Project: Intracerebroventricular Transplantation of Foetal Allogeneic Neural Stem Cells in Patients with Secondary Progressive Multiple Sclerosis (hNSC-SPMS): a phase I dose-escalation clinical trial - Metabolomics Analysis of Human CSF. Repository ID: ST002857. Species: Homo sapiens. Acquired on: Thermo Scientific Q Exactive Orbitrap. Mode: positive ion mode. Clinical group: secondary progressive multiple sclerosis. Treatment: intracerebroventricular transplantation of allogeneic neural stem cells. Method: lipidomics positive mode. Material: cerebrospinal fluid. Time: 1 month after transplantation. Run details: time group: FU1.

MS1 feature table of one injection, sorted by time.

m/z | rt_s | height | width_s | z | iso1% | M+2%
523.0689 | 119 | 1.8e5 | 9 | - | - | -
475.1855 | 119 | 1.6e5 | 5 | - | - | -
491.1255 | 119 | 1.5e5 | 10 | - | - | -
419.0854 | 119 | 9.6e4 | 6 | - | - | -
522.1174 | 119 | 7.2e4 | 9 | - | - | -
420.1532 | 120 | 2.7e5 | 6 | - | - | -
589.3275 | 120 | 2.6e5 | 6 | - | - | -
471.0597 | 120 | 1.3e5 | 6 | - | - | -
374.0792 | 120 | 1.2e5 | 7 | - | - | -
420.3313 | 120 | 7.3e4 | 9 | - | - | -
531.2747 | 122 | 1.2e5 | 7 | - | - | -
285.2979 | 122 | 7.7e4 | 6 | - | - | -
265.1675 | 122 | 5.2e4 | 9 | - | - | -
653.1193 | 123 | 2.5e5 | 4 | - | - | -
310.3104 | 123 | 9.2e4 | 6 | - | - | -
540.4464 | 123 | 6.3e4 | 9 | - | - | -
595.1366 | 124 | 1.5e5 | 11 | - | - | -
563.0908 | 125 | 1.6e5 | 11 | 1 | 45 | -
195.1226 | 125 | 8.1e4 | 67 | - | - | -
297.2784 | 125 | 6.6e4 | 6 | - | - | -
387.3099 | 127 | 2.0e5 | 9 | - | - | -
542.1025 | 127 | 7.9e4 | 16 | - | - | -
427.3029 | 127 | 7.0e4 | 5 | - | - | -
299.2572 | 127 | 5.2e4 | 12 | - | - | -
158.0123 | 127 | 3.9e4 | 9 | - | - | -
780.2090 | 128 | 1.6e5 | 5 | - | - | -
674.4621 | 128 | 1.5e5 | 7 | - | - | -
341.3054 | 128 | 8.2e4 | 16 | - | - | -
168.1018 | 128 | 4.8e4 | 13 | - | - | -
551.1659 | 129 | 2.8e5 | 4 | - | - | -
449.3363 | 129 | 2.5e5 | 6 | 1 | 37 | -
573.1467 | 129 | 2.4e5 | 9 | - | - | -
724.4081 | 129 | 2.2e5 | 6 | - | - | -
778.2095 | 129 | 2.2e5 | 6 | - | - | -
819.2362 | 129 | 2.0e5 | 6 | - | - | -
478.3881 | 129 | 1.6e5 | 12 | - | - | -
370.3567 | 129 | 9.9e4 | 10 | - | - | -
336.3260 | 129 | 7.6e4 | 17 | - | - | -
166.0514 | 129 | 3.7e4 | 7 | - | - | -
536.1655 | 130 | 2.8e5 | 9 | - | - | -
554.5344 | 130 | 2.6e5 | 7 | - | - | -
553.8073 | 130 | 1.7e5 | 10 | - | - | -
268.9964 | 130 | 1.4e5 | 12 | - | - | -
612.2163 | 130 | 1.4e5 | 6 | - | - | -
372.2984 | 130 | 1.4e5 | 7 | - | - | -
265.0893 | 130 | 1.3e5 | 7 | - | - | -
619.1402 | 130 | 1.2e5 | 11 | - | - | -
283.0393 | 130 | 1.0e5 | 7 | - | - | -
221.0843 | 130 | 9.9e4 | 10 | - | - | -
208.0270 | 130 | 8.7e4 | 7 | - | - | -
167.0483 | 130 | 7.7e4 | 11 | - | - | -
301.0659 | 130 | 7.4e4 | 10 | - | - | -
325.0215 | 130 | 6.9e4 | 12 | - | - | -
148.0650 | 130 | 6.9e4 | 5 | - | - | -
250.9671 | 130 | 6.6e4 | 5 | - | - | -
281.0426 | 131 | 2.1e5 | 13 | - | - | -
266.9892 | 131 | 1.2e5 | 10 | - | - | -
371.9024 | 131 | 1.1e5 | 10 | - | - | -
610.2386 | 131 | 1.1e5 | 10 | - | - | -
563.1653 | 131 | 8.9e4 | 11 | - | - | -
611.2397 | 131 | 7.7e4 | 7 | - | - | -
327.0568 | 131 | 7.4e4 | 9 | - | - | -
279.1476 | 131 | 6.9e4 | 13 | - | - | -
372.8966 | 131 | 6.4e4 | 7 | - | - | -
286.9887 | 131 | 5.5e4 | 9 | - | - | -
475.0024 | 133 | 2.6e5 | 9 | - | - | -
507.0652 | 133 | 1.5e5 | 9 | - | - | -
261.1482 | 133 | 4.8e4 | 9 | - | - | -
572.1488 | 134 | 1.7e5 | 5 | - | - | -
489.0550 | 134 | 8.3e4 | 15 | - | - | -
586.1515 | 134 | 5.4e4 | 9 | - | - | -
687.1864 | 135 | 1.3e5 | 5 | - | - | -
381.1666 | 135 | 4.7e4 | 6 | - | - | -
545.0804 | 136 | 1.8e5 | 7 | - | - | -
644.1879 | 136 | 1.2e5 | 5 | - | - | -
311.0977 | 136 | 1.0e5 | 6 | - | - | -
238.0780 | 138 | 2.5e5 | 7 | - | - | -
522.2048 | 138 | 2.2e5 | 5 | - | - | -
181.0709 | 138 | 2.0e5 | 6 | - | - | -
498.1676 | 138 | 2.0e5 | 5 | - | - | -
239.0760 | 138 | 1.8e5 | 6 | - | - | -
450.1145 | 138 | 1.5e5 | 6 | - | - | -
709.1448 | 138 | 1.4e5 | 5 | - | - | -
163.0604 | 138 | 1.3e5 | 9 | - | - | -
711.1438 | 138 | 1.0e5 | 6 | - | - | -
374.0798 | 138 | 1.0e5 | 9 | - | - | -
521.1175 | 138 | 9.9e4 | 11 | - | - | -
360.3237 | 138 | 9.1e4 | 5 | - | - | -
321.3154 | 138 | 8.1e4 | 6 | - | - | -
379.2816 | 138 | 7.8e4 | 5 | - | - | -
462.1469 | 140 | 2.5e5 | 11 | - | - | -
361.0248 | 140 | 2.3e5 | 7 | - | - | -
432.0684 | 140 | 2.2e5 | 9 | - | - | -
491.1252 | 140 | 2.1e5 | 6 | - | - | -
567.1178 | 140 | 2.0e5 | 7 | - | - | -
523.0684 | 140 | 2.0e5 | 6 | - | - | -
695.0948 | 140 | 1.9e5 | 10 | - | - | -
433.0474 | 140 | 1.9e5 | 6 | - | - | -
433.0656 | 140 | 1.8e5 | 5 | - | - | -
488.1446 | 140 | 1.6e5 | 6 | - | - | -
627.1613 | 140 | 1.5e5 | 7 | - | - | -
419.0855 | 140 | 1.3e5 | 9 | - | - | -
597.1144 | 140 | 1.3e5 | 21 | - | - | -
616.1205 | 140 | 1.2e5 | 6 | - | - | -
433.0838 | 140 | 1.2e5 | 11 | - | - | -
361.0072 | 140 | 1.2e5 | 6 | - | - | -
419.3156 | 140 | 1.2e5 | 10 | - | - | -
269.2110 | 140 | 5.3e4 | 41 | - | - | -
344.9766 | 141 | 2.1e5 | 5 | - | - | -
382.0438 | 141 | 2.0e5 | 10 | 1 | 30 | -
475.1852 | 141 | 1.8e5 | 7 | - | - | -
696.0967 | 141 | 1.4e5 | 10 | - | - | -
655.1026 | 141 | 1.0e5 | 9 | - | - | -
415.3412 | 141 | 1.0e5 | 10 | - | - | -
363.2532 | 141 | 4.5e4 | 11 | - | - | -
627.7555 | 143 | 2.1e5 | 5 | - | - | -
227.0570 | 143 | 4.5e4 | 10 | - | - | -
781.1879 | 144 | 2.2e5 | 6 | - | - | -
698.2723 | 144 | 1.2e5 | 7 | - | - | -
287.0967 | 144 | 5.0e4 | 7 | - | - | -
244.1032 | 144 | 4.3e4 | 69 | - | - | -
782.1886 | 145 | 1.9e5 | 5 | - | - | -
406.1379 | 145 | 4.3e4 | 15 | - | - | -
302.0582 | 145 | 3.2e4 | 7 | - | - | -
332.1193 | 146 | 3.6e4 | 16 | - | - | -
310.3103 | 147 | 1.3e5 | 12 | - | - | -
381.2974 | 147 | 8.5e4 | 9 | - | - | -
718.2076 | 147 | 7.1e4 | 5 | - | - | -
228.1596 | 147 | 4.0e4 | 68 | - | - | -
780.2066 | 149 | 1.2e5 | 5 | - | - | -
329.0069 | 149 | 4.5e4 | 31 | - | - | -
450.0968 | 149 | 3.1e4 | 10 | - | - | -
596.2237 | 150 | 1.7e5 | 8 | - | - | -
447.3466 | 150 | 1.4e5 | 10 | 1 | 27 | -
589.1213 | 150 | 1.4e5 | 6 | - | - | -
597.2232 | 150 | 1.2e5 | 5 | - | - | -
619.0973 | 150 | 7.9e4 | 7 | - | - | -
655.1681 | 150 | 7.3e4 | 5 | - | - | -
506.1062 | 150 | 6.3e4 | 5 | - | - | -
337.0752 | 150 | 3.4e4 | 28 | - | - | -
241.2163 | 150 | 3.2e4 | 45 | - | - | -
673.1964 | 151 | 2.5e5 | 5 | - | - | -
651.1020 | 151 | 1.9e5 | 6 | - | - | -
491.0348 | 151 | 1.6e5 | 6 | - | - | -
579.1961 | 151 | 1.5e5 | 8 | 1 | 50 | -
507.1567 | 151 | 1.5e5 | 9 | 1 | 42 | -
567.1235 | 151 | 9.2e4 | 8 | - | - | -
563.1645 | 151 | 7.4e4 | 8 | - | - | -
719.2294 | 151 | 5.9e4 | 5 | - | - | -
576.1069 | 151 | 5.4e4 | 7 | - | - | -
336.3260 | 151 | 4.6e4 | 14 | - | - | -
850.2505 | 153 | 2.2e5 | 4 | 1 | 59 | -
429.2401 | 153 | 1.6e5 | 11 | 1 | 31 | -
507.0662 | 153 | 1.3e5 | 6 | - | - | -
436.3421 | 153 | 1.2e5 | 11 | - | - | -
700.2531 | 153 | 9.3e4 | 6 | 1 | 69 | -
695.1376 | 153 | 8.8e4 | 8 | - | - | -
261.1484 | 153 | 8.7e4 | 10 | - | - | -
840.1555 | 153 | 8.7e4 | 10 | 1 | 60 | 61
492.4045 | 153 | 7.5e4 | 10 | - | - | -
803.5421 | 153 | 6.0e4 | 6 | - | - | -
454.2926 | 153 | 4.7e4 | 6 | - | - | -
639.1609 | 153 | 4.3e4 | 8 | - | - | -
730.2442 | 154 | 2.8e5 | 6 | 1 | 72 | 49
651.1441 | 154 | 1.1e5 | 5 | - | - | -
772.2907 | 154 | 8.4e4 | 6 | 1 | 69 | -
259.1903 | 154 | 6.6e4 | 6 | - | - | -
913.1963 | 154 | 4.5e4 | 9 | - | - | -
464.3732 | 154 | 4.2e4 | 10 | - | - | -
482.4055 | 154 | 3.6e4 | 147 | - | - | -
696.0954 | 155 | 5.5e4 | 6 | - | - | -
673.1132 | 155 | 5.5e4 | 6 | - | - | -
697.0931 | 155 | 4.2e4 | 6 | - | - | -
495.2696 | 155 | 3.4e4 | 10 | - | - | -
853.2277 | 156 | 6.0e4 | 8 | 1 | 62 | -
852.2264 | 156 | 5.9e4 | 9 | - | - | -
895.2541 | 156 | 3.0e4 | 9 | - | - | -
508.1901 | 158 | 5.2e4 | 10 | - | - | -
312.3261 | 159 | 5.1e4 | 13 | - | - | -
729.1873 | 159 | 4.9e4 | 6 | - | - | -
187.1443 | 159 | 3.1e4 | 70 | - | - | -
206.1752 | 159 | 2.0e4 | 27 | - | - | -
360.3238 | 160 | 1.9e5 | 8 | 1 | 26 | -
669.1543 | 160 | 1.4e5 | 9 | - | - | -
670.1553 | 160 | 9.6e4 | 9 | - | - | -
321.3154 | 160 | 8.4e4 | 9 | - | - | -
647.1651 | 160 | 8.1e4 | 6 | - | - | -
671.1547 | 160 | 7.0e4 | 5 | - | - | -
210.1064 | 160 | 2.6e4 | 29 | - | - | -
344.9852 | 160 | 2.5e4 | 20 | - | - | -
781.1890 | 161 | 2.3e5 | 6 | 1 | 70 | 52
419.3156 | 161 | 1.4e5 | 10 | 1 | 31 | -
632.1925 | 161 | 1.3e5 | 29 | 1 | 28 | -
741.1948 | 161 | 7.3e4 | 6 | - | - | -
797.1616 | 161 | 6.0e4 | 6 | - | - | -
262.9817 | 161 | 5.7e4 | 53 | - | - | -
368.4251 | 161 | 4.3e4 | 12 | - | - | -
441.2970 | 161 | 2.9e4 | 8 | - | - | -
477.3688 | 161 | 2.5e4 | 7 | - | - | -
155.1180 | 161 | 2.1e4 | 33 | - | - | -
635.1504 | 161 | 1.9e4 | 8 | - | - | -
392.1090 | 161 | 1.8e4 | 26 | - | - | -
780.1902 | 163 | 1.3e5 | 9 | - | - | -
156.1021 | 163 | 1.7e4 | 26 | - | - | -
154.0976 | 164 | 2.1e4 | 73 | - | - | -
389.0155 | 164 | 1.6e4 | 20 | - | - | -
526.4317 | 165 | 2.8e4 | 132 | - | - | -
366.3734 | 167 | 1.0e5 | 13 | 1 | 26 | -
745.1536 | 167 | 5.5e4 | 12 | 1 | 66 | -
803.2075 | 167 | 5.5e4 | 12 | - | - | -
804.2057 | 167 | 4.7e4 | 9 | - | - | -
767.1363 | 167 | 4.3e4 | 8 | 1 | 54 | -
805.2050 | 167 | 4.0e4 | 9 | - | - | -
433.3314 | 167 | 3.9e4 | 12 | - | - | -
273.1675 | 167 | 2.3e4 | 44 | - | - | -
522.1846 | 167 | 2.0e4 | 14 | - | - | -
247.1666 | 168 | 2.7e4 | 66 | - | - | -
716.2293 | 169 | 2.8e5 | 7 | 1 | 67 | 46
850.2511 | 169 | 2.5e5 | 5 | 1 | 78 | 69
757.2557 | 169 | 1.8e5 | 7 | 1 | 64 | 43
912.1970 | 169 | 6.0e4 | 9 | - | - | -
473.2651 | 169 | 5.6e4 | 65 | - | - | -
913.1977 | 171 | 6.2e4 | 9 | 1 | 85 | 37
953.2237 | 171 | 5.9e4 | 8 | 1 | 88 | 73
340.3578 | 171 | 2.5e4 | 7 | - | - | -
185.1287 | 171 | 2.1e4 | 44 | - | - | -
447.3471 | 172 | 1.7e5 | 9 | 1 | 33 | -
505.4004 | 172 | 4.6e4 | 9 | - | - | -
286.0997 | 172 | 1.7e4 | 10 | - | - | -
285.2427 | 172 | 1.5e4 | 29 | - | - | -
686.1838 | 173 | 7.2e4 | 8 | - | - | -
519.3439 | 173 | 2.5e4 | 33 | - | - | -
685.1859 | 175 | 6.4e4 | 7 | - | - | -
703.5757 | 175 | 3.1e4 | 7 | - | - | -
461.3622 | 175 | 2.7e4 | 7 | - | - | -
708.1698 | 175 | 2.6e4 | 7 | - | - | -
425.3627 | 175 | 2.4e4 | 5 | - | - | -
302.0583 | 175 | 1.8e4 | 29 | - | - | -
170.1653 | 175 | 1.6e4 | 17 | - | - | -
721.5071 | 176 | 2.1e5 | 7 | 1 | 51 | -
750.5585 | 176 | 6.5e4 | 7 | - | - | -
563.0753 | 176 | 3.1e4 | 7 | - | - | -
668.1774 | 176 | 2.6e4 | 5 | - | - | -
227.1061 | 176 | 2.4e4 | 34 | - | - | -
474.2682 | 176 | 2.0e4 | 18 | - | - | -
665.4608 | 177 | 1.8e4 | 5 | - | - | -
758.5698 | 178 | 6.1e4 | 7 | - | - | -
782.5691 | 178 | 4.4e4 | 7 | - | - | -
893.2569 | 178 | 3.2e4 | 7 | - | - | -
551.6327 | 178 | 2.4e4 | 5 | - | - | -
166.0516 | 178 | 2.0e4 | 34 | - | - | -
852.2291 | 180 | 4.4e4 | 7 | 1 | 80 | -
394.3463 | 180 | 3.7e4 | 8 | - | - | -
894.2570 | 180 | 3.4e4 | 5 | 1 | 72 | -
222.0052 | 180 | 2.5e4 | 46 | - | - | -
206.0276 | 180 | 2.2e4 | 39 | - | - | -
326.0938 | 181 | 8.0e4 | 38 | - | - | -
263.1344 | 181 | 7.5e4 | 46 | - | - | -
221.0873 | 181 | 4.4e4 | 53 | - | - | -
237.0647 | 181 | 2.2e4 | 40 | - | - | -
284.0467 | 181 | 2.0e4 | 35 | - | - | -
202.0562 | 181 | 1.9e4 | 20 | - | - | -
363.0990 | 181 | 1.8e4 | 21 | - | - | -
199.9992 | 182 | 1.4e5 | 84 | - | - | -
241.0361 | 182 | 6.6e4 | 49 | - | - | -
142.0350 | 182 | 5.7e4 | 55 | - | - | -
185.0859 | 182 | 4.7e4 | 53 | - | - | -
223.1212 | 182 | 3.5e4 | 46 | - | - | -
261.1205 | 182 | 3.3e4 | 56 | - | - | -
158.9726 | 182 | 2.6e4 | 56 | - | - | -
219.1443 | 182 | 2.4e4 | 35 | - | - | -
228.0829 | 182 | 2.3e4 | 34 | - | - | -
183.0118 | 182 | 2.1e4 | 31 | - | - | -
198.0803 | 182 | 2.0e4 | 30 | - | - | -
157.0973 | 182 | 1.8e4 | 64 | - | - | -
305.1103 | 182 | 1.8e4 | 35 | - | - | -
338.9681 | 182 | 1.7e4 | 5 | - | - | -
238.0613 | 182 | 1.4e4 | 10 | - | - | -
241.0858 | 184 | 1.3e5 | 90 | - | - | -
760.5852 | 184 | 1.1e5 | 7 | 1 | 42 | -
179.0766 | 184 | 5.6e4 | 42 | - | - | -
201.0630 | 184 | 5.2e4 | 47 | - | - | -
367.0704 | 184 | 4.8e4 | 53 | - | - | -
322.9902 | 184 | 3.4e4 | 48 | - | - | -
241.1228 | 184 | 3.1e4 | 44 | - | - | -
279.1119 | 184 | 3.0e4 | 50 | - | - | -
300.0244 | 184 | 2.4e4 | 34 | - | - | -
459.2856 | 184 | 2.4e4 | 30 | - | - | -
186.0857 | 184 | 2.3e4 | 30 | - | - | -
162.0667 | 184 | 2.2e4 | 29 | - | - | -
220.0278 | 184 | 1.9e4 | 18 | - | - | -
227.0563 | 184 | 1.8e4 | 17 | - | - | -
246.1372 | 185 | 1.1e5 | 63 | - | - | -
261.1551 | 185 | 3.8e4 | 46 | - | - | -
195.0542 | 185 | 3.3e4 | 57 | - | - | -
327.0954 | 185 | 2.8e4 | 38 | - | - | -
198.9892 | 185 | 2.6e4 | 39 | - | - | -
319.0918 | 185 | 2.4e4 | 30 | - | - | -
258.9979 | 185 | 2.3e4 | 31 | - | - | -
161.0408 | 185 | 2.2e4 | 38 | - | - | -
141.9835 | 185 | 2.0e4 | 36 | - | - | -
277.0084 | 185 | 1.8e4 | 22 | - | - | -
217.0750 | 185 | 1.8e4 | 30 | - | - | -
242.1238 | 185 | 1.7e4 | 18 | - | - | -
512.4164 | 185 | 1.6e4 | 17 | - | - | -
345.1248 | 186 | 2.3e5 | 35 | 1 | 36 | 28
303.0778 | 186 | 7.1e4 | 37 | - | - | -
244.1146 | 186 | 2.4e4 | 35 | - | - | -
305.0752 | 186 | 2.3e4 | 30 | - | - | -
282.0137 | 186 | 2.0e4 | 21 | - | - | -
221.1236 | 188 | 2.3e5 | 69 | 1 | 15 | -
219.0303 | 188 | 1.1e5 | 51 | - | - | -
265.1682 | 188 | 9.8e4 | 47 | - | - | -
218.1066 | 188 | 9.3e4 | 48 | - | - | -
158.0490 | 188 | 5.4e4 | 47 | - | - | -
303.1140 | 188 | 3.1e4 | 33 | - | - | -
377.0799 | 188 | 2.5e4 | 35 | - | - | -
610.1844 | 188 | 2.5e4 | 43 | - | - | -
321.0802 | 188 | 2.3e4 | 30 | - | - | -
325.0235 | 188 | 2.2e4 | 40 | - | - | -
285.0666 | 188 | 2.2e4 | 29 | - | - | -
224.0980 | 188 | 2.0e4 | 31 | - | - | -
361.0417 | 188 | 1.9e4 | 16 | - | - | -
694.9877 | 188 | 1.5e4 | 8 | - | - | -
342.0714 | 189 | 7.3e4 | 38 | - | - | -
319.0555 | 189 | 7.2e4 | 37 | - | - | -
237.1376 | 189 | 6.5e4 | 50 | - | - | -
177.0800 | 189 | 6.0e4 | 46 | - | - | -
204.0903 | 189 | 5.5e4 | 53 | - | - | -
260.1536 | 189 | 5.2e4 | 47 | - | - | -
247.1140 | 189 | 4.7e4 | 40 | - | - | -
205.0858 | 189 | 3.8e4 | 77 | - | - | -
140.9858 | 189 | 3.5e4 | 61 | - | - | -
199.0757 | 189 | 3.4e4 | 46 | - | - | -
202.1290 | 189 | 3.0e4 | 39 | - | - | -
522.5975 | 189 | 2.4e4 | 7 | - | - | -
614.5724 | 189 | 2.3e4 | 5 | - | - | -
328.0910 | 189 | 2.2e4 | 26 | - | - | -
187.0565 | 189 | 2.0e4 | 27 | - | - | -
297.2428 | 189 | 1.8e4 | 27 | - | - | -
177.0436 | 190 | 1.7e5 | 51 | - | - | -
279.1482 | 190 | 1.5e5 | 50 | 1 | 14 | -
199.0014 | 190 | 1.0e5 | 64 | - | - | -
200.9968 | 190 | 4.1e4 | 50 | - | - | -
216.0910 | 190 | 3.8e4 | 46 | - | - | -
258.1381 | 190 | 2.5e4 | 47 | - | - | -
163.0636 | 190 | 2.4e4 | 34 | - | - | -
265.1753 | 190 | 2.1e4 | 17 | - | - | -
263.1521 | 190 | 2.0e4 | 35 | - | - | -
721.5072 | 191 | 2.6e5 | 7 | 1 | 45 | 14
680.4808 | 191 | 6.2e4 | 9 | - | - | -
201.0974 | 191 | 4.1e4 | 43 | - | - | -
184.0570 | 191 | 3.9e4 | 44 | - | - | -
221.1600 | 191 | 2.5e4 | 40 | - | - | -
205.0672 | 191 | 2.4e4 | 44 | - | - | -
568.5669 | 191 | 2.1e4 | 5 | - | - | -
266.1717 | 191 | 2.0e4 | 18 | - | - | -
348.0990 | 191 | 1.9e4 | 21 | - | - | -
361.1023 | 193 | 1.3e5 | 38 | 1 | 23 | -
750.5587 | 193 | 1.1e5 | 8 | 1 | 45 | -
158.0127 | 193 | 8.5e4 | 60 | - | - | -
263.1454 | 193 | 8.4e4 | 47 | - | - | -
237.1011 | 193 | 6.0e4 | 60 | - | - | -
764.5743 | 193 | 4.4e4 | 8 | - | - | -
176.9832 | 193 | 3.4e4 | 56 | - | - | -
217.1113 | 193 | 3.3e4 | 43 | - | - | -
317.0224 | 193 | 2.3e4 | 30 | - | - | -
266.1450 | 193 | 2.3e4 | 36 | - | - | -
304.0790 | 193 | 2.3e4 | 34 | - | - | -
550.6290 | 194 | 1.1e5 | 10 | 1 | 50 | -
512.5043 | 194 | 7.1e4 | 7 | - | - | -
235.1220 | 194 | 6.7e4 | 50 | - | - | -
301.0450 | 194 | 6.3e4 | 34 | - | - | -
183.0617 | 194 | 5.3e4 | 53 | - | - | -
160.0169 | 194 | 3.2e4 | 57 | - | - | -
277.1689 | 194 | 2.8e4 | 53 | - | - | -
221.1346 | 194 | 2.4e4 | 23 | - | - | -
361.0776 | 194 | 2.2e4 | 25 | - | - | -
346.1012 | 194 | 2.1e4 | 23 | - | - | -
222.0926 | 194 | 2.0e4 | 35 | - | - | -
240.9866 | 194 | 1.9e4 | 29 | - | - | -
222.0651 | 194 | 1.7e4 | 13 | - | - | -
156.1021 | 194 | 1.7e4 | 10 | - | - | -
203.0880 | 195 | 1.5e5 | 47 | - | - | -
175.0644 | 195 | 7.9e4 | 47 | - | - | -
139.9880 | 195 | 4.0e4 | 52 | - | - | -
200.0959 | 195 | 3.5e4 | 44 | - | - | -
279.2321 | 195 | 1.8e4 | 9 | - | - | -
170.1653 | 195 | 1.6e4 | 9 | - | - | -
161.0145 | 195 | 1.5e4 | 13 | - | - | -
279.1844 | 197 | 3.6e4 | 48 | - | - | -
551.5034 | 197 | 3.3e4 | 5 | - | - | -
260.0808 | 197 | 3.2e4 | 60 | - | - | -
265.1435 | 197 | 2.3e4 | 59 | - | - | -
208.1335 | 197 | 1.4e4 | 10 | - | - | -
345.0997 | 198 | 5.1e4 | 39 | - | - | -
218.0325 | 198 | 4.7e4 | 52 | - | - | -
221.0988 | 198 | 3.4e4 | 53 | - | - | -
200.0345 | 198 | 2.8e4 | 51 | - | - | -
181.0147 | 198 | 1.8e4 | 40 | - | - | -
